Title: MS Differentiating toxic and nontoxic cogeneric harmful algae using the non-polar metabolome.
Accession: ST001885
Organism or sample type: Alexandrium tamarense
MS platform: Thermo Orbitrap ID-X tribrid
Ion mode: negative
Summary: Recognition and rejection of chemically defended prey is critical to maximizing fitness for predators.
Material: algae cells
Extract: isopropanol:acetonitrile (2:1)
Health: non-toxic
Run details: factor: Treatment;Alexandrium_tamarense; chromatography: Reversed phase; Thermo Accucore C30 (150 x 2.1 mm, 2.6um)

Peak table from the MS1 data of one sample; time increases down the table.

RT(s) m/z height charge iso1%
71 421.155 3.5e5 1 23
71 173.926 1.5e5 - -
71 275.166 1.1e5 - -
71 291.161 7.6e4 - -
72 545.163 9.6e4 - -
72 476.835 1.3e5 - -
72 459.203 8.9e4 - -
73 478.833 3.4e5 - -
73 594.823 9.0e4 - -
73 552.319 2.9e5 1 34
73 480.831 2.9e5 1 24
73 671.328 1.7e5 1 36
73 263.166 1.4e5 - -
73 759.216 1.3e5 - -
73 311.223 1.3e5 - -
73 708.309 1.2e5 - -
74 249.150 1.6e5 - -
74 339.217 1.6e5 1 22
74 785.321 1.5e5 1 55
74 395.199 9.0e4 - -
74 345.183 1.9e5 - -
74 289.181 1.8e5 - -
74 590.250 1.2e5 1 48
74 313.239 1.2e5 - -
74 709.302 9.6e4 1 42
75 325.202 1.5e5 - -
75 399.158 1.1e5 - -
75 403.213 9.8e4 - -
75 831.312 8.4e4 - -
75 939.512 7.8e4 - -
75 849.308 1.5e5 - -
75 1391.686 1.0e5 1 88
76 837.353 9.7e4 1 73
77 723.375 3.7e5 - -
77 462.240 7.8e4 - -
77 357.207 1.5e5 - -
77 518.968 1.4e5 - -
77 673.332 1.3e5 - -
77 736.340 1.3e5 - -
77 850.311 8.4e4 - -
78 799.376 1.1e5 - -
78 788.328 8.6e4 - -
78 429.250 7.6e4 - -
79 1347.696 9.6e4 - -
79 1393.702 2.3e5 1 86
79 833.328 2.3e5 1 57
79 359.222 1.7e5 - -
79 293.140 1.3e5 - -
79 509.332 8.9e4 - -
79 1037.497 7.9e4 1 55
79 939.499 7.9e4 1 54
80 787.325 1.9e5 - -
80 855.312 8.1e4 - -
80 971.505 2.1e5 1 71
80 775.431 1.3e5 1 47
80 1115.715 1.2e5 - -
80 723.360 9.5e4 - -
81 492.319 1.0e5 - -
81 325.238 8.5e4 - -
81 807.436 4.0e5 1 41
81 987.523 3.0e5 1 31
81 554.333 3.0e5 1 35
81 1229.633 1.8e5 1 74
81 510.280 1.4e5 - -
82 543.282 1.5e5 1 41
83 548.254 2.0e5 - -
83 889.448 1.7e5 1 38
83 373.202 1.7e5 1 26
83 253.093 8.9e4 - -
83 277.145 7.6e4 - -
83 558.288 2.6e5 - -
83 510.280 2.1e5 - -
84 477.164 1.5e5 - -
84 1013.455 1.3e5 1 58
84 493.227 9.1e4 - -
84 1055.536 8.7e4 - -
84 741.370 8.3e4 - -
84 273.187 8.1e4 - -
85 589.143 2.2e5 1 24
85 817.386 1.6e5 1 41
85 652.297 1.0e5 - -
85 413.182 9.2e4 - -
85 1127.724 3.6e5 1 66
85 536.345 3.0e5 1 29
85 1081.718 1.5e5 1 72
85 323.168 1.2e5 - -
85 667.264 1.2e5 - -
85 1019.559 9.6e4 1 65
85 819.457 8.9e4 - -
85 543.155 7.9e4 - -
86 1065.565 4.3e5 1 61
86 475.167 2.4e5 1 32
86 829.387 1.9e5 1 43
86 747.371 1.7e5 - -
86 670.117 9.4e4 - -
86 685.239 9.3e4 - -
86 422.140 9.1e4 - -
86 672.114 8.5e4 - -
86 525.327 7.6e4 - -
86 309.174 4.5e5 - -
86 463.271 3.5e5 1 27
86 479.266 2.2e5 - -
86 1016.617 1.4e5 - -
86 317.116 1.2e5 - -
86 805.326 1.1e5 - -
86 835.467 8.8e4 1 38
87 645.343 3.8e5 1 41
87 365.269 2.2e5 1 25
87 671.264 1.1e5 - -
87 741.336 1.0e5 - -
88 275.202 2.0e5 1 28
88 477.323 1.1e5 1 50
88 279.164 9.3e4 - -
88 309.174 4.8e5 - -
88 439.190 2.0e5 1 23
88 635.214 1.8e5 1 37
88 857.418 1.6e5 - -
88 671.163 1.5e5 1 43
88 480.268 1.4e5 - -
88 558.327 1.4e5 - -
89 291.197 3.8e5 1 19
89 1067.580 2.0e5 1 73
89 553.168 1.5e5 - -
89 638.254 1.3e5 - -
89 575.290 1.0e5 - -
89 511.292 3.7e5 - -
89 637.323 1.1e5 1 39
89 1070.600 8.8e4 - -
89 1017.620 8.6e4 - -
90 395.259 2.1e5 1 37
90 592.264 2.0e5 - -
90 369.147 1.5e5 - -
90 568.963 1.0e5 - -
90 669.279 9.7e4 - -
91 550.270 1.2e5 - -
91 379.156 7.8e4 - -
91 551.195 7.8e4 - -
91 556.349 3.8e5 1 42
91 1054.050 1.5e5 - -
91 173.435 1.3e5 - -
91 536.233 1.2e5 - -
91 310.178 1.0e5 - -
91 601.357 9.9e4 - -
91 654.313 9.4e4 - -
92 574.286 3.0e5 - -
92 671.349 2.4e5 1 32
92 326.187 1.5e5 - -
92 773.507 1.4e5 - -
92 721.365 1.0e5 - -
92 837.483 1.0e5 - -
92 752.410 9.4e4 - -
92 688.425 9.0e4 1 47
93 1055.045 4.6e5 1 47
93 1018.633 4.2e5 1 62
93 422.255 2.1e5 1 33
93 560.304 1.8e5 - -
93 653.318 1.7e5 1 38
93 422.230 1.7e5 - -
93 899.475 1.6e5 1 52
93 1069.596 1.6e5 - -
93 173.436 1.4e5 - -
93 643.288 9.8e4 - -
93 801.480 8.9e4 - -
93 511.292 4.0e5 1 35
93 633.303 2.7e5 1 35
93 747.281 2.3e5 1 54
93 490.243 1.9e5 - -
93 1026.482 1.4e5 - -
93 413.270 1.2e5 1 36
93 312.168 1.0e5 - -
93 1118.664 1.0e5 1 83
93 612.302 8.1e4 - -
93 412.226 7.8e4 - -
94 1053.047 3.3e5 - -
94 772.504 2.6e5 - -
94 1217.860 1.5e5 1 57
94 376.249 1.1e5 - -
94 701.291 1.0e5 1 56
94 1051.049 9.2e4 - -
94 401.254 9.1e4 - -
94 231.932 7.9e4 - -
94 967.669 3.6e5 1 46
94 751.406 1.8e5 - -
94 1002.083 1.3e5 - -
94 560.343 1.2e5 - -
94 623.275 8.9e4 - -
95 1065.667 2.1e5 1 65
95 1004.081 2.0e5 1 33
95 574.320 2.0e5 1 44
95 405.228 1.8e5 - -
95 933.434 1.1e5 - -
95 620.313 9.0e4 - -
95 941.661 3.4e5 1 59
95 496.306 2.2e5 - -
95 1025.479 2.1e5 - -
95 951.689 1.9e5 1 69
95 353.233 1.8e5 - -
95 1019.677 8.0e4 - -
95 619.019 7.9e4 - -
96 881.418 2.0e5 1 44
96 451.039 7.7e4 - -
97 353.200 3.0e5 1 28
97 477.271 2.1e5 - -
97 1067.701 2.0e5 1 68
97 1104.113 1.0e5 - -
98 590.354 1.3e5 - -
98 863.426 1.0e5 - -
98 641.189 7.9e4 1 49
98 807.046 7.9e4 - -
98 230.986 7.8e4 - -
98 655.333 1.5e5 1 46
98 667.333 1.3e5 - -
98 693.349 8.6e4 - -
98 241.011 8.5e4 - -
98 419.051 7.7e4 - -
99 295.228 1.6e5 - -
99 341.004 1.2e5 - -
99 437.023 1.1e5 - -
99 883.433 9.3e4 - -
99 546.331 9.0e4 - -
99 663.426 8.4e4 - -
99 742.339 8.3e4 - -
99 466.295 3.0e5 1 29
99 341.212 2.0e5 - -
99 534.283 1.3e5 1 26
99 736.323 1.3e5 - -
99 708.347 1.1e5 - -
99 327.233 9.6e4 - -
100 293.180 3.7e5 - -
100 435.312 2.8e5 1 28
100 895.434 2.6e5 1 52
100 675.355 1.8e5 - -
100 610.376 9.8e4 - -
100 566.354 9.6e4 - -
101 720.345 1.8e5 1 54
101 618.960 1.7e5 - -
101 771.381 1.2e5 - -
101 690.386 1.1e5 - -
101 327.190 8.0e4 - -
101 651.299 3.6e5 - -
101 397.227 2.0e5 1 25
101 173.436 1.3e5 - -
101 249.150 1.3e5 - -
101 464.256 1.1e5 - -
101 578.248 9.0e4 - -
101 276.992 8.8e4 - -
101 213.015 8.7e4 - -
102 397.238 3.0e5 1 30
102 411.254 2.9e5 1 30
102 1145.683 1.5e5 1 42
102 695.365 1.4e5 1 51
102 501.287 1.0e5 - -
102 226.995 1.0e5 - -
102 715.038 7.7e4 - -
103 355.285 1.2e5 - -
104 506.304 2.6e5 - -
104 1144.680 2.5e5 - -
104 381.264 1.5e5 - -
104 1729.100 1.5e5 1 114
104 1235.719 1.4e5 1 66
104 441.253 1.2e5 - -
104 369.301 9.4e4 - -
104 469.030 8.8e4 - -
104 1447.918 7.8e4 1 119
104 562.253 4.5e5 1 27
104 357.207 2.1e5 - -
104 861.464 1.9e5 - -
104 652.303 1.2e5 - -
104 683.401 8.8e4 - -
104 863.499 8.3e4 - -
105 423.194 8.9e4 - -
105 573.283 8.8e4 - -
105 711.267 1.0e5 - -
105 485.280 9.7e4 - -
105 697.290 9.5e4 - -
106 559.312 4.8e5 1 28
106 358.994 1.2e5 - -
106 323.013 1.2e5 - -
106 393.172 1.1e5 - -
106 505.011 9.9e4 - -
106 194.989 8.5e4 - -
106 392.247 1.8e5 1 23
106 340.203 1.6e5 - -
106 433.012 8.9e4 - -
106 597.319 8.8e4 - -
107 789.483 9.1e4 - -
107 463.292 8.2e4 - -
107 971.535 7.8e4 - -
108 691.349 3.9e5 1 45
108 297.244 3.2e5 - -
108 520.350 3.1e5 1 27
108 837.431 2.8e5 1 51
108 805.326 1.8e5 1 45
108 250.145 1.5e5 - -
108 259.002 1.3e5 - -
108 1023.518 2.8e5 1 61
108 1021.502 2.8e5 - -
108 719.365 2.5e5 1 51
108 577.284 2.0e5 1 27
108 623.274 1.8e5 - -
108 499.269 1.3e5 - -
108 1039.512 1.2e5 - -
108 993.507 1.0e5 - -
108 742.417 8.7e4 - -
108 558.364 8.6e4 - -
108 337.029 8.3e4 - -
109 481.258 4.1e5 1 26
109 731.365 2.1e5 1 44
109 170.833 1.1e5 - -
109 634.360 8.1e4 - -
110 656.401 3.0e5 1 52
110 1022.505 1.8e5 - -
110 741.260 1.3e5 - -
110 629.258 9.1e4 - -
110 868.474 8.4e4 - -
110 608.380 3.6e5 1 37
110 857.433 3.0e5 1 51
110 671.200 2.1e5 1 37
110 635.307 1.7e5 1 37
110 502.074 1.6e5 1 30
110 571.288 1.2e5 - -
110 367.285 9.2e4 - -
110 1053.510 8.7e4 - -
110 473.005 7.6e4 - -
111 756.433 2.0e5 1 39
111 663.427 1.0e5 - -
111 668.957 9.2e4 - -
111 639.173 7.8e4 - -
111 713.951 1.8e5 - -
111 1059.494 1.1e5 - -
111 909.449 1.1e5 1 54
111 701.210 1.0e5 - -
111 409.215 8.0e4 - -
112 733.380 3.1e5 1 50
112 861.410 1.9e5 1 57
112 602.352 1.3e5 1 30
112 869.548 1.2e5 - -
112 506.162 1.2e5 - -
112 707.470 1.1e5 - -
112 721.381 9.7e4 - -
112 441.265 9.0e4 - -
112 362.237 8.8e4 - -
112 350.988 8.0e4 - -
113 725.379 3.9e5 1 49
113 1049.533 1.3e5 1 59
113 423.236 1.1e5 - -
113 599.298 9.1e4 - -
113 829.438 8.3e4 - -
113 519.274 2.5e5 - -
113 849.420 1.6e5 1 60
113 418.263 1.5e5 - -
113 861.434 1.4e5 - -
113 851.435 1.1e5 - -
113 973.426 9.4e4 1 68
113 689.445 9.0e4 - -
114 824.447 3.4e5 1 36
114 863.426 2.9e5 1 51
114 757.511 2.1e5 1 48
114 962.491 1.7e5 1 45
114 695.368 1.5e5 - -
114 419.302 1.4e5 - -
114 711.487 1.2e5 - -
114 673.338 1.1e5 - -
114 876.448 1.0e5 - -
114 1160.555 9.0e4 - -
114 411.242 7.8e4 - -
114 713.503 7.6e4 - -
114 891.457 2.0e5 1 48
114 831.454 1.5e5 1 40
114 889.442 1.5e5 1 39
114 671.474 1.2e5 - -
114 903.530 1.2e5 - -
114 897.387 9.8e4 - -
114 923.465 8.2e4 - -
114 541.279 8.2e4 - -
114 690.449 7.7e4 - -
115 835.416 4.0e5 1 53
115 1263.360 2.5e5 1 92
115 969.434 1.4e5 - -
115 897.442 1.1e5 - -
115 735.396 9.9e4 - -
115 423.194 9.1e4 - -
115 723.305 8.6e4 - -
115 629.225 2.6e5 1 44
115 935.465 2.1e5 1 74
115 1153.651 1.6e5 1 44
115 823.542 1.3e5 - -
115 899.403 1.1e5 - -
115 895.426 8.4e4 - -
115 979.381 8.4e4 - -
115 297.222 8.1e4 - -
115 295.228 8.1e4 - -
115 699.357 8.0e4 - -
116 737.172 3.6e5 1 39
116 717.396 2.7e5 1 47
116 783.162 2.6e5 1 55
116 819.421 2.0e5 1 69
116 659.155 1.6e5 - -
116 353.215 1.3e5 - -
116 1335.586 1.2e5 1 87
